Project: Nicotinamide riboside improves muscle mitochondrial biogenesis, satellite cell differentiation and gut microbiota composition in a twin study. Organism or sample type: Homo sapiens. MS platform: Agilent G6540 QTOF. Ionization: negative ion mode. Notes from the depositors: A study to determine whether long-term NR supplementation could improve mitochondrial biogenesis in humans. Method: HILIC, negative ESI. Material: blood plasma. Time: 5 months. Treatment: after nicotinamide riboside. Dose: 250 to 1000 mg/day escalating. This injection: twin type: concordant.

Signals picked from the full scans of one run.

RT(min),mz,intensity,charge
6.99,406.993,1.1e3,-
6.99,396.992,9.5e2,-
7.00,468.996,1.0e3,-
7.00,659.008,8.4e2,-
7.01,523.002,1.1e3,-
7.01,294.985,1.1e3,-
7.01,458.992,1.0e3,-
7.01,336.995,8.7e2,-
7.01,250.993,8.4e2,-
7.02,426.996,8.4e2,-
7.04,571.003,8.5e2,-
7.05,598.999,9.6e2,-
7.05,488.994,8.7e2,-
7.05,392.992,8.3e2,-
7.05,601.000,8.3e2,-
7.06,410.992,1.0e3,-
7.06,391.002,1.0e3,-
7.06,454.994,9.7e2,-
7.06,338.999,9.3e2,-
7.06,695.010,9.2e2,-
7.06,534.998,9.2e2,-
7.06,528.999,8.5e2,-
7.07,530.992,8.7e2,-
7.07,651.000,8.7e2,-
7.08,382.995,9.2e2,-
7.08,450.999,9.1e2,-
7.09,597.001,9.0e2,-
7.10,452.995,1.1e3,-
7.10,368.995,9.9e2,-
7.10,390.994,9.9e2,-
7.10,562.998,8.4e2,-
7.11,334.994,1.1e3,-
7.11,420.994,9.8e2,-
7.13,350.991,1.0e3,-
7.15,307.001,9.1e2,-
7.15,586.996,8.5e2,-
7.15,629.007,8.3e2,-
7.15,515.000,8.3e2,-
7.16,394.990,8.5e2,-
7.16,322.997,8.4e2,-
7.18,480.994,9.3e2,-
7.19,522.998,1.0e3,-
7.19,554.998,9.4e2,-
7.20,130.992,9.7e2,-
7.20,743.004,8.5e2,-
7.20,536.999,8.5e2,-
7.21,400.998,8.7e2,-
7.21,548.998,8.4e2,-
7.22,342.990,8.9e2,-
7.23,372.997,9.5e2,-
7.23,490.997,9.2e2,-
7.23,594.998,8.9e2,-
7.23,352.992,8.8e2,-
7.23,344.986,8.8e2,-
7.23,367.000,8.6e2,-
7.24,494.996,8.5e2,-
7.24,467.001,8.4e2,-
7.25,520.995,8.5e2,-
7.25,444.996,8.4e2,-
7.25,630.999,8.3e2,-
7.25,484.995,8.3e2,-
7.27,502.993,1.1e3,-
7.27,422.994,9.1e2,-
7.28,356.993,9.1e2,-
7.28,384.992,8.7e2,-
7.28,450.992,8.7e2,-
7.29,284.999,8.6e2,-
7.29,617.001,8.6e2,-
7.30,582.995,9.3e2,-
7.30,296.997,9.0e2,-
7.30,518.992,8.7e2,-
7.30,508.993,8.3e2,-
7.30,444.992,8.3e2,-
7.31,432.997,1.1e3,-
7.31,646.994,9.6e2,-
7.31,511.000,8.8e2,-
7.32,458.996,9.6e2,-
7.32,436.994,9.1e2,-
7.32,332.999,8.4e2,-
7.33,414.993,9.6e2,-
7.33,558.993,9.2e2,-
7.33,338.992,9.1e2,-
7.33,456.994,8.5e2,-
7.33,690.998,8.3e2,-
7.33,470.993,8.3e2,-
7.34,324.994,1.0e3,-
7.34,580.998,8.3e2,-
7.35,532.997,9.8e2,-
7.35,396.995,9.2e2,-
7.36,318.989,1.2e3,-
7.36,322.992,1.0e3,-
7.36,587.007,9.6e2,-
7.36,418.994,9.5e2,-
7.36,627.002,8.7e2,-
7.36,686.996,8.3e2,-
7.37,452.995,1.2e3,-
7.37,504.999,9.1e2,-
7.38,655.002,8.4e2,-
7.39,470.995,9.3e2,-
7.39,320.995,8.4e2,-
7.40,579.002,1.0e3,-
7.40,314.991,9.7e2,-
7.40,343.994,9.3e2,-
7.41,448.997,9.3e2,-
7.41,366.996,8.9e2,-
7.41,228.994,8.7e2,-
7.43,633.006,9.6e2,-
7.43,589.002,8.5e2,-
7.43,513.003,8.4e2,-
7.43,300.992,8.4e2,-
7.44,256.987,1.1e3,-
7.44,424.993,8.7e2,-
7.44,278.991,8.4e2,-
7.45,244.991,1.0e3,-
7.45,629.004,9.6e2,-
7.45,548.996,9.5e2,-
7.45,440.994,9.4e2,-
7.45,468.994,8.3e2,-
7.46,376.989,1.2e3,-
7.46,569.001,8.8e2,-
7.46,292.991,8.3e2,-
7.47,332.995,9.0e2,-
7.47,462.999,8.8e2,-
7.47,495.001,8.6e2,-
7.48,218.989,1.1e3,-
7.48,416.996,1.1e3,-
7.48,1033.991,9.8e2,-
7.48,540.994,9.3e2,-
7.48,340.993,9.2e2,-
7.48,436.999,8.7e2,-
7.50,490.993,1.0e3,-
7.50,344.993,9.8e2,-
7.50,354.993,9.3e2,-
7.50,616.996,8.3e2,-
7.51,466.995,9.3e2,-
7.51,483.000,8.8e2,-
7.51,615.001,8.7e2,-
7.51,604.997,8.4e2,-
7.52,244.988,1.3e3,-
7.53,352.994,1.2e3,-
7.59,162.839,8.8e2,-
7.60,308.997,1.3e3,-
7.61,554.995,1.1e3,-
7.62,296.997,8.8e2,-
7.64,350.991,1.1e3,-
7.65,370.997,1.2e3,-
7.65,450.986,9.2e2,-
7.65,420.995,8.5e2,-
7.66,729.003,9.6e2,-
7.66,710.999,9.0e2,-
7.66,681.008,8.8e2,-
7.66,514.996,8.6e2,-
7.66,576.993,8.6e2,-
7.67,391.001,1.2e3,-
7.67,408.992,1.0e3,-
7.67,318.983,9.8e2,-
7.67,697.004,9.5e2,-
7.68,394.990,8.7e2,-
7.69,226.993,1.0e3,-
7.69,450.996,1.0e3,-
7.69,543.000,9.3e2,-
7.69,432.996,9.1e2,-
7.70,613.000,8.5e2,-
7.70,304.986,8.3e2,-
7.71,454.995,1.0e3,-
7.72,422.998,9.5e2,-
7.72,334.993,9.4e2,-
7.72,902.993,9.2e2,-
7.72,538.995,8.5e2,-
7.72,502.996,8.3e2,-
7.73,569.000,9.3e2,-
7.73,473.003,9.0e2,-
7.73,505.002,8.7e2,-
7.73,412.989,8.6e2,-
7.73,378.995,8.5e2,-
7.75,368.991,1.1e3,-
7.75,769.001,9.8e2,-
7.77,274.993,9.1e2,-
7.78,384.997,9.9e2,-
7.78,520.993,8.7e2,-
7.78,591.001,8.5e2,-
7.79,522.995,9.1e2,-
7.79,579.002,8.5e2,-
7.79,663.006,8.5e2,-
7.79,537.003,8.3e2,-
7.79,322.994,8.3e2,-
7.80,300.994,9.1e2,-
7.80,498.998,8.7e2,-
7.80,548.993,8.4e2,-
7.81,336.992,1.1e3,-
7.81,581.004,8.8e2,-
7.81,386.990,8.6e2,-
7.82,244.987,1.3e3,-
7.82,318.986,1.1e3,-
7.82,376.989,1.0e3,-
7.82,550.996,9.7e2,-
7.82,617.006,9.2e2,-
7.83,356.997,1.1e3,-
7.84,342.985,8.9e2,-
7.84,386.995,8.6e2,-
